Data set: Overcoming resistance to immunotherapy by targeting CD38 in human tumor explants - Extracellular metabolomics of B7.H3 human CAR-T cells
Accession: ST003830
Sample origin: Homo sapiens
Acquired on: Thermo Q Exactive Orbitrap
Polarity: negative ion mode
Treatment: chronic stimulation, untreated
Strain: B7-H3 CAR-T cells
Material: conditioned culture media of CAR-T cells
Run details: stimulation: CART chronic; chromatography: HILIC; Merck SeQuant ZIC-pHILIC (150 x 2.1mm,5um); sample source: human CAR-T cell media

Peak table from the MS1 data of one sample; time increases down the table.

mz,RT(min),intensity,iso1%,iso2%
107.036,0.27,1.7e6,5,-
232.924,0.27,9.8e5,-,-
132.056,0.27,9.6e5,-,-
145.052,0.27,7.2e5,6,7
148.051,0.27,5.8e5,-,-
121.052,0.27,5.7e5,-,-
163.062,0.27,5.4e5,-,-
136.051,0.27,4.7e5,-,-
171.067,0.27,4.5e5,-,-
133.052,0.27,4.5e5,-,-
118.041,0.27,3.7e5,-,-
175.062,0.27,3.5e5,-,-
159.067,0.27,3.2e5,-,-
370.868,0.27,2.8e5,-,-
310.902,0.27,2.6e5,-,-
108.020,0.27,2.5e5,-,-
187.062,0.27,2.5e5,-,-
96.977,0.33,5.5e5,-,-
83.025,0.47,3.4e5,-,-
137.940,0.55,7.0e5,-,-
192.911,0.65,3.4e5,-,-
163.062,0.77,3.9e5,-,-
232.924,0.79,7.0e5,-,-
132.056,0.79,6.4e5,10,-
121.052,0.79,3.7e5,-,-
195.905,0.81,1.0e6,10,-
117.928,0.81,4.0e5,-,-
272.882,0.83,1.6e6,-,-
107.036,0.88,1.9e6,-,-
132.056,0.88,9.3e5,-,-
145.052,0.88,8.3e5,6,-
109.040,0.88,7.6e5,-,-
121.052,0.88,6.5e5,-,-
122.036,0.88,6.2e5,-,-
163.062,0.88,6.2e5,-,-
148.051,0.88,6.0e5,-,-
136.051,0.88,5.5e5,-,-
175.062,0.88,4.0e5,-,-
171.067,0.88,3.4e5,-,-
133.052,0.88,3.3e5,-,-
